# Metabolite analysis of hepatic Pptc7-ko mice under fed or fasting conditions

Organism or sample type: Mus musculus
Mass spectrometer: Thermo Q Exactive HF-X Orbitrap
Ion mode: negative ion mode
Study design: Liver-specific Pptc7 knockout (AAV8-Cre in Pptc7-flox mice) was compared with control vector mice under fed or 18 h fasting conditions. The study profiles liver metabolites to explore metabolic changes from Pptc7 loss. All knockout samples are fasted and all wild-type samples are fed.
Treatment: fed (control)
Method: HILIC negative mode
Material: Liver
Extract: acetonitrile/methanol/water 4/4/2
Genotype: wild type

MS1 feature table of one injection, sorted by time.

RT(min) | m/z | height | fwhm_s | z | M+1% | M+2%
8.08 | 194.955 | 6.6e5 | 9 | - | - | -
8.08 | 178.977 | 6.2e5 | 8 | - | - | -
8.08 | 168.831 | 5.5e5 | 3 | - | - | -
8.09 | 71.013 | 5.2e6 | 4 | 1 | 3 | -
8.09 | 226.012 | 5.2e6 | 5 | - | - | -
8.09 | 254.080 | 4.9e6 | 2 | - | - | -
8.09 | 130.956 | 4.9e6 | 8 | - | - | -
8.09 | 508.341 | 4.8e6 | 3 | 1 | 28 | -
8.09 | 119.946 | 4.1e6 | 10 | - | - | -
8.09 | 261.055 | 3.1e6 | 2 | - | - | -
8.09 | 258.055 | 3.0e6 | 2 | 1 | 11 | -
8.09 | 145.013 | 2.8e6 | 3 | - | - | -
8.09 | 191.019 | 2.8e6 | 3 | - | - | -
8.09 | 256.059 | 2.0e6 | 2 | - | - | -
8.09 | 228.009 | 1.6e6 | 5 | - | - | -
8.09 | 83.013 | 1.6e6 | 3 | - | - | -
8.09 | 554.303 | 1.5e6 | 3 | - | - | -
8.09 | 256.077 | 1.4e6 | 2 | - | - | -
8.09 | 201.801 | 1.3e6 | 3 | - | - | -
8.09 | 137.891 | 1.3e6 | 3 | - | - | -
8.09 | 146.081 | 1.3e6 | 2 | - | - | -
8.09 | 88.039 | 1.2e6 | 9 | - | - | -
8.09 | 188.092 | 1.2e6 | 2 | - | - | -
8.09 | 189.861 | 1.2e6 | 2 | - | - | -
8.09 | 124.987 | 1.2e6 | 7 | - | - | -
8.09 | 226.775 | 1.2e6 | 3 | - | - | -
8.09 | 85.028 | 1.1e6 | 4 | - | - | -
8.09 | 224.067 | 1.0e6 | 2 | - | - | -
8.09 | 191.858 | 1.0e6 | 2 | - | - | -
8.09 | 258.075 | 9.7e5 | 2 | - | - | -
8.09 | 101.023 | 9.6e5 | 5 | - | - | -
8.09 | 116.933 | 9.2e5 | 2 | - | - | -
8.09 | 219.044 | 7.8e5 | 2 | - | - | -
8.09 | 227.215 | 7.6e5 | 4 | - | - | -
8.09 | 137.986 | 7.3e5 | 3 | - | - | -
8.09 | 115.003 | 7.1e5 | 7 | - | - | -
8.09 | 193.815 | 6.8e5 | 3 | - | - | -
8.09 | 94.029 | 6.6e5 | 5 | - | - | -
8.09 | 142.887 | 6.4e5 | 3 | - | - | -
8.09 | 274.093 | 6.1e5 | 2 | - | - | -
8.09 | 211.986 | 6.1e5 | 6 | - | - | -
8.09 | 147.029 | 5.9e5 | 4 | - | - | -
8.10 | 171.831 | 4.6e6 | 3 | - | - | -
8.10 | 580.362 | 4.4e6 | 2 | 1 | 33 | -
8.10 | 153.868 | 3.0e6 | 3 | - | - | -
8.10 | 84.950 | 2.7e6 | 6 | - | - | -
8.10 | 259.816 | 2.7e6 | 3 | 3 | 57 | -
8.10 | 155.865 | 2.1e6 | 3 | - | - | -
8.10 | 135.970 | 1.7e6 | 48 | - | - | -
8.10 | 506.325 | 1.4e6 | 3 | 1 | 25 | -
8.10 | 173.828 | 1.0e6 | 3 | - | - | -
8.10 | 174.839 | 9.3e5 | 2 | - | - | -
8.10 | 74.024 | 5.8e5 | 57 | - | - | -
8.10 | 96.969 | 5.8e5 | 4 | - | - | -
8.11 | 235.953 | 3.8e6 | 4 | - | - | -
8.11 | 504.309 | 3.0e6 | 3 | 1 | 32 | -
8.11 | 190.859 | 2.9e6 | 2 | - | - | -
8.11 | 223.798 | 2.2e6 | 6 | 1 | 13 | 49
8.11 | 192.856 | 1.8e6 | 2 | - | - | -
8.11 | 221.800 | 1.5e6 | 6 | - | - | -
8.11 | 568.362 | 8.3e5 | 3 | - | - | -
8.11 | 130.991 | 7.0e5 | 12 | - | - | -
8.11 | 283.078 | 6.9e5 | 4 | - | - | -
8.11 | 158.870 | 5.4e5 | 3 | - | - | -
8.11 | 187.860 | 5.2e5 | 4 | - | - | -
8.12 | 103.039 | 2.7e6 | 7 | - | - | -
8.12 | 281.099 | 2.2e6 | 4 | - | - | -
8.12 | 116.928 | 1.0e6 | 12 | - | - | -
8.13 | 530.302 | 3.6e6 | 5 | 1 | 26 | 28
8.13 | 127.896 | 2.2e6 | 40 | - | - | -
8.13 | 557.321 | 1.4e6 | 3 | - | - | -
8.13 | 537.331 | 1.0e6 | 3 | 1 | 25 | -
8.13 | 290.945 | 7.2e5 | 13 | - | - | -
8.13 | 584.357 | 5.7e5 | 3 | - | - | -
8.13 | 162.982 | 5.4e5 | 35 | - | - | -
8.13 | 148.905 | 5.4e5 | 2 | - | - | -
8.13 | 292.945 | 5.2e5 | 9 | - | - | -
8.14 | 155.873 | 2.6e6 | 41 | - | - | -
8.14 | 119.946 | 2.1e6 | 5 | - | - | -
8.14 | 253.031 | 1.8e6 | 9 | - | - | -
8.14 | 636.349 | 1.7e6 | 3 | 1 | 33 | -
8.14 | 171.027 | 1.7e6 | 11 | - | - | -
8.14 | 599.320 | 8.8e5 | 3 | 1 | 40 | -
8.14 | 79.956 | 8.0e5 | 3 | - | - | -
8.14 | 540.331 | 6.4e5 | 3 | 1 | 41 | -
8.14 | 190.035 | 6.1e5 | 5 | - | - | -
8.15 | 201.113 | 1.7e6 | 5 | 1 | 11 | -
8.15 | 552.331 | 7.9e5 | 3 | 1 | 34 | -
8.17 | 212.834 | 1.3e6 | 43 | - | - | -
8.17 | 174.001 | 9.1e5 | 16 | - | - | -
8.18 | 214.832 | 1.4e6 | 37 | - | - | -
8.18 | 98.948 | 1.1e6 | 8 | - | - | -
8.18 | 141.048 | 5.7e5 | 7 | - | - | -
8.18 | 157.871 | 1.3e6 | 44 | - | - | -
8.19 | 246.074 | 2.2e6 | 5 | 1 | 12 | -
8.19 | 158.938 | 1.2e6 | 13 | - | - | -
8.20 | 116.933 | 3.1e6 | 31 | - | - | -
8.20 | 140.907 | 1.3e6 | 7 | - | - | -
8.20 | 68.013 | 1.3e6 | 135 | - | - | -
8.20 | 147.044 | 9.3e5 | 7 | - | - | -
